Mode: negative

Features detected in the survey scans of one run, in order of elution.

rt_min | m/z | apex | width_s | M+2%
7.33 | 114.937 | 7.1e0 | 15 | -
7.33 | 103.918 | 7.1e0 | 8 | -
7.33 | 320.751 | 6.1e0 | 10 | -
7.33 | 177.878 | 5.7e0 | 9 | -
7.35 | 264.815 | 8.1e0 | 10 | -
7.35 | 316.876 | 6.1e0 | 5 | -
7.36 | 187.858 | 3.0e0 | 8 | -
7.38 | 340.861 | 1.5e1 | 9 | -
7.38 | 259.828 | 1.1e1 | 9 | -
7.38 | 296.801 | 9.1e0 | 3 | -
7.40 | 395.105 | 1.2e1 | 12 | -
7.40 | 305.787 | 9.1e0 | 9 | -
7.41 | 142.899 | 1.5e1 | 23 | -
7.41 | 307.863 | 6.2e0 | 7 | -
7.43 | 461.763 | 7.1e0 | 7 | -
7.43 | 114.932 | 5.1e0 | 9 | -
7.45 | 100.935 | 1.4e1 | 27 | -
7.45 | 148.902 | 1.2e1 | 9 | -
7.45 | 190.936 | 1.1e1 | 12 | -
7.45 | 117.927 | 8.1e0 | 8 | -
7.45 | 300.788 | 7.7e0 | 7 | -
7.47 | 178.888 | 7.1e0 | 8 | -
7.48 | 248.940 | 1.4e1 | 13 | -
7.48 | 420.790 | 6.5e0 | 8 | -
7.52 | 148.906 | 1.4e1 | 13 | -
7.53 | 218.837 | 1.1e1 | 11 | -
7.53 | 246.947 | 9.4e0 | 11 | -
7.53 | 112.989 | 7.1e0 | 13 | -
7.57 | 270.869 | 1.3e1 | 11 | -
7.57 | 298.789 | 1.0e1 | 9 | -
7.57 | 342.867 | 9.1e0 | 8 | -
7.57 | 118.930 | 7.8e0 | 10 | -
7.57 | 238.875 | 6.1e0 | 7 | -
7.58 | 797.233 | 1.6e1 | 9 | -
7.58 | 497.728 | 6.1e0 | 9 | -
7.60 | 174.863 | 1.2e1 | 7 | -
7.60 | 240.879 | 5.1e0 | 7 | -
7.62 | 112.989 | 7.1e0 | 13 | -
7.64 | 681.576 | 5.1e0 | 10 | -
7.65 | 542.742 | 1.2e1 | 14 | -
7.65 | 117.928 | 1.1e1 | 7 | -
7.65 | 258.828 | 8.1e0 | 9 | -
7.65 | 129.938 | 6.1e0 | 8 | -
7.67 | 174.866 | 1.4e1 | 36 | -
7.67 | 239.906 | 6.8e0 | 6 | -
7.67 | 192.931 | 5.1e0 | 9 | -
7.69 | 246.936 | 1.0e1 | 8 | -
7.69 | 547.722 | 4.1e0 | 8 | -
7.70 | 248.939 | 1.3e1 | 8 | -
7.72 | 142.900 | 1.1e1 | 13 | -
7.72 | 302.801 | 1.1e1 | 12 | -
7.72 | 150.918 | 4.1e0 | 8 | -
7.74 | 307.789 | 7.1e0 | 6 | -
7.75 | 186.931 | 6.1e0 | 7 | -
7.75 | 249.813 | 4.1e0 | 10 | -
7.79 | 189.848 | 7.1e0 | 12 | -
7.79 | 337.802 | 4.1e0 | 7 | -
7.81 | 103.923 | 1.1e1 | 9 | -
7.82 | 190.888 | 1.4e1 | 16 | -
7.82 | 302.788 | 1.4e1 | 7 | -
7.82 | 264.822 | 6.1e0 | 16 | -
7.82 | 634.653 | 3.1e0 | 5 | -
7.84 | 627.675 | 5.1e0 | 9 | -
7.86 | 352.858 | 7.1e0 | 9 | -
7.87 | 250.940 | 1.2e1 | 8 | -
7.87 | 129.937 | 4.1e0 | 5 | -
7.91 | 188.889 | 8.1e0 | 9 | -
7.91 | 103.920 | 7.1e0 | 20 | -
7.92 | 145.902 | 1.2e1 | 11 | -
7.94 | 183.014 | 8.5e0 | 4 | -
7.94 | 118.943 | 5.1e0 | 11 | -
7.98 | 148.899 | 1.3e1 | 11 | -
7.98 | 201.152 | 5.1e0 | 8 | -
7.99 | 146.941 | 1.4e1 | 11 | -
7.99 | 104.928 | 7.1e0 | 5 | -
8.01 | 158.941 | 4.1e0 | 9 | -
8.03 | 316.873 | 1.1e1 | 4 | -
8.03 | 190.926 | 8.1e0 | 17 | -
8.03 | 114.935 | 7.1e0 | 17 | -
8.04 | 192.889 | 5.1e0 | 7 | -
8.04 | 436.811 | 3.0e0 | 8 | -
8.08 | 670.996 | 7.1e0 | 8 | -
8.09 | 248.945 | 1.2e1 | 9 | -
8.09 | 184.888 | 9.5e0 | 10 | -
8.09 | 567.112 | 7.1e0 | 11 | -
8.09 | 545.072 | 4.1e0 | 10 | -
8.09 | 577.039 | 3.0e0 | 5 | -
8.11 | 117.931 | 1.6e1 | 16 | -
8.11 | 142.901 | 1.5e1 | 10 | -
8.13 | 245.818 | 5.1e0 | 6 | -
8.16 | 250.945 | 1.0e1 | 15 | -
8.16 | 317.776 | 4.1e0 | 8 | -
8.20 | 190.892 | 1.6e1 | 38 | -
8.21 | 137.008 | 1.6e1 | 17 | -
8.21 | 186.933 | 6.1e0 | 8 | -
8.23 | 112.984 | 8.1e0 | 10 | -
8.23 | 103.924 | 6.2e0 | 7 | -
8.25 | 496.733 | 1.4e1 | 7 | -
8.25 | 112.988 | 8.1e0 | 8 | -
8.26 | 249.813 | 4.1e0 | 11 | -
